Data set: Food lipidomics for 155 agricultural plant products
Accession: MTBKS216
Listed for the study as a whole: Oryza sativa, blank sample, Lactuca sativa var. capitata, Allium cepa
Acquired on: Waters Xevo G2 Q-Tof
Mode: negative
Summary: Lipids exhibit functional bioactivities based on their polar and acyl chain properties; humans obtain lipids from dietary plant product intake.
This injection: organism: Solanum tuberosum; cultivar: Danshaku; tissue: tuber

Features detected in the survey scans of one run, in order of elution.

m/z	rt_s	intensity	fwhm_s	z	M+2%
887.650	343	5.2e2	3	-	-
695.463	343	8.8e2	6	-	-
219.848	343	5.2e2	3	-	-
180.842	344	6.7e2	3	-	-
1052.748	345	9.1e2	4	-	-
197.806	345	5.2e2	2	-	-
824.617	345	8.8e2	5	1	-
916.703	345	6.8e2	1	1	-
197.810	346	5.2e2	2	-	-
1051.743	346	1.2e3	5	-	-
1073.729	347	9.1e2	5	1	45
812.614	348	2.6e3	5	1	-
872.627	349	5.4e2	2	-	-
100.933	349	1.5e3	3	-	-
881.647	350	1.4e3	4	1	-
299.202	350	5.7e2	4	-	-
693.447	352	5.0e2	4	-	-
874.641	352	2.0e3	4	1	-
860.656	352	6.6e2	6	-	-
857.649	353	2.0e4	5	1	18
847.620	353	3.2e3	6	1	43
874.649	355	8.5e2	3	-	-
693.457	357	6.9e2	3	-	-
710.631	357	7.1e2	4	1	-
883.664	358	4.0e3	4	1	32
1027.746	358	1.6e3	3	1	27
158.973	358	1.4e3	6	-	-
900.655	358	1.0e3	7	1	-
1028.741	358	9.3e2	2	1	-
873.636	359	1.1e3	2	-	-
1055.771	360	5.3e2	3	-	-
1053.759	360	2.4e3	4	-	-
1027.738	360	1.0e3	2	-	-
695.462	361	7.7e2	6	-	-
1054.759	361	1.6e3	3	-	-
827.632	362	1.7e3	5	-	-
858.651	363	3.4e3	5	-	-
874.633	363	6.6e2	7	-	-
828.645	363	6.2e2	3	-	-
857.648	364	5.9e3	5	-	-
826.630	364	3.3e3	6	-	-
847.620	364	1.4e3	4	1	-
299.199	365	5.4e2	6	-	-
672.470	365	5.6e2	2	-	-
871.671	365	5.5e2	2	-	-
669.427	366	8.0e2	1	-	-
109.038	366	6.3e2	2	-	-
671.468	366	9.3e2	5	-	-
693.462	367	5.2e2	2	-	-
827.643	368	6.0e2	2	-	-
320.716	368	7.0e2	3	-	-
671.463	369	6.7e2	3	1	-
859.664	370	1.2e4	6	1	18
849.637	370	2.5e3	6	1	62
876.652	370	1.5e3	5	-	-
144.878	371	6.5e2	4	-	-
876.663	372	1.0e3	5	-	-
671.464	374	7.2e2	7	1	-
1029.759	375	3.1e3	5	1	28
109.041	376	6.6e2	1	-	-
696.466	377	6.3e2	3	-	-
840.646	378	1.0e3	4	-	-
841.646	378	6.4e2	3	-	-
669.450	378	6.0e2	2	-	-
914.690	379	5.2e2	4	-	-
695.464	381	8.6e2	3	-	-
875.656	381	1.4e3	4	1	46
885.680	381	5.6e3	5	1	26
902.674	381	9.4e2	6	1	-
195.806	382	5.8e2	2	-	-
219.842	382	6.0e2	2	-	-
180.840	383	1.1e3	2	-	-
671.465	383	6.2e2	6	1	-
1055.766	384	5.8e2	2	-	-
900.669	384	5.1e2	2	-	-
1006.771	385	5.0e2	3	-	-
695.471	388	6.2e2	2	1	-
197.808	388	5.9e2	2	-	-
671.464	391	7.8e2	4	-	-
1443.928	391	6.0e2	2	1	44
885.678	391	1.4e3	4	1	-
158.976	391	1.1e3	7	-	-
695.467	391	7.2e2	4	-	-
109.040	392	8.2e2	2	-	-
887.677	393	5.5e2	2	-	-
176.843	393	1.2e3	13	-	-
219.845	394	5.3e2	2	-	-
180.839	395	9.1e2	9	-	-
671.464	395	5.9e2	6	-	-
696.487	397	5.0e2	3	-	-
669.451	398	5.2e2	2	-	-
877.662	398	1.1e3	3	-	-
904.682	398	5.8e2	4	1	-
887.696	399	3.5e3	5	1	-
695.467	399	7.3e2	4	1	-
1057.782	399	5.6e2	2	1	-
100.933	400	1.2e3	15	-	-
1057.803	400	5.6e2	2	-	-
695.466	403	5.4e2	3	-	-
219.845	405	5.4e2	1	-	-
